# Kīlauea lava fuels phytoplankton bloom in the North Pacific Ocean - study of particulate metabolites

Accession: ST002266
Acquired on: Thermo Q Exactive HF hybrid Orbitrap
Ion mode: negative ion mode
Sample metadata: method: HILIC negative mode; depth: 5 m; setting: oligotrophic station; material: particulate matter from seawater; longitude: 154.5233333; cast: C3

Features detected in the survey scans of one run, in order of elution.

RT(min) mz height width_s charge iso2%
12.24 284.2680 7.2e4 33 - -
12.25 252.8842 5.8e4 4 - -
12.25 157.0116 5.8e4 6 - -
12.25 193.9730 4.9e4 13 - -
12.27 150.9496 2.8e5 35 - -
12.27 91.0290 1.7e5 9 - -
12.27 145.0503 1.4e5 6 - -
12.27 188.0560 9.9e4 6 - -
12.27 171.1384 9.4e4 57 - -
12.27 118.0402 9.2e4 15 - -
12.27 148.0508 8.3e4 12 - -
12.28 61.1147 3.1e5 8 - -
12.28 96.9837 5.0e4 7 - -
12.28 211.2816 4.5e4 8 - -
12.31 227.7127 9.3e4 12 - -
12.31 60.9743 7.4e4 31 - -
12.31 117.9277 4.7e4 9 - -
12.33 264.9432 6.9e4 12 - -
12.33 171.8308 5.8e4 11 - -
12.38 194.9964 1.6e5 8 - -
12.38 60.9793 6.6e4 8 - -
12.38 78.9656 5.2e4 6 - -
12.39 133.0173 9.2e4 26 - -
12.39 87.0076 6.8e4 17 - -
12.41 61.0039 9.4e4 18 - -
12.42 203.9916 1.8e5 6 - -
12.42 202.0030 1.2e5 7 - -
12.42 205.9887 8.9e4 5 - -
12.42 140.9647 7.9e4 46 - -
12.42 259.9939 7.3e4 5 - -
12.42 138.8593 7.0e4 20 - -
12.42 129.0546 5.9e4 23 - -
12.42 199.1699 5.9e4 18 - -
12.42 138.0187 5.6e4 6 - -
12.42 112.9982 5.5e4 8 - -
12.42 212.8724 5.3e4 14 - -
12.42 210.9318 4.1e4 6 - -
12.44 60.8694 3.0e5 6 - -
12.44 335.0990 2.2e5 6 - -
12.44 244.0165 1.1e5 6 - -
12.44 252.8842 8.5e4 11 - -
12.44 219.9694 7.7e4 6 - -
12.44 243.0003 7.0e4 6 - -
12.44 188.0229 6.8e4 7 - -
12.45 232.9249 6.4e4 10 - -
12.47 433.0759 2.8e5 7 - -
12.47 435.0738 2.6e5 7 - -
12.47 61.0358 1.1e5 8 - -
12.48 411.0959 7.2e4 7 - -
12.50 114.9352 2.6e5 8 - -
12.50 388.1233 2.1e5 9 - -
12.50 399.1551 1.8e5 10 - -
12.50 164.9387 5.3e4 7 - -
12.51 150.9496 2.7e5 54 - -
12.51 375.1192 2.5e5 10 - -
12.51 174.9405 9.9e4 36 - -
12.51 341.1094 9.1e4 8 - -
12.51 61.0095 8.0e4 25 - -
12.51 60.9731 7.1e4 7 - -
12.51 171.8307 6.3e4 6 - -
12.51 71.0126 5.7e4 9 - -
12.53 78.9579 1.1e5 18 - -
12.53 168.8356 7.0e4 20 - -
12.53 246.0575 5.9e4 8 - -
12.55 110.9842 1.1e5 6 - -
12.55 115.0390 1.1e5 71 - -
12.55 167.8360 1.1e5 11 - -
12.56 114.9352 2.6e5 15 - -
12.56 75.0076 1.2e5 76 - -
12.56 121.0509 1.2e5 19 - -
12.58 109.0397 2.6e5 4 - -
12.58 145.0511 1.6e5 11 - -
12.58 224.9184 9.3e4 23 - -
12.58 138.0187 6.6e4 6 - -
12.59 133.9842 2.8e5 38 - -
12.61 60.9566 1.8e5 44 - -
12.61 284.2682 8.4e4 30 - -
12.61 63.9995 7.7e4 6 - -
12.62 61.0100 9.7e4 10 - -
12.62 429.1256 7.3e4 8 - -
12.62 169.0976 4.8e4 7 - -
12.65 60.8694 2.8e5 6 - -
12.67 118.0401 1.4e5 3 - -
12.67 163.0616 8.1e4 14 - -
12.67 237.0616 7.8e4 7 - -
12.68 88.0393 9.0e4 8 - -
12.68 112.9982 6.4e4 18 - -
12.70 60.9474 1.5e5 10 - -
12.70 61.0358 1.3e5 8 - -
12.70 118.9652 9.8e4 60 - -
12.70 129.0547 5.9e4 7 - -
12.71 131.0341 1.8e5 10 - -
12.71 172.0096 1.4e5 7 - -
12.75 61.0102 6.9e4 7 - -
12.76 228.0700 7.8e4 71 - -
12.76 190.9182 7.7e4 21 - -
12.78 161.0448 9.3e4 6 - -
12.78 103.0390 6.0e4 11 - -
12.78 138.8593 5.5e4 10 - -
12.78 211.2815 5.3e4 6 - -
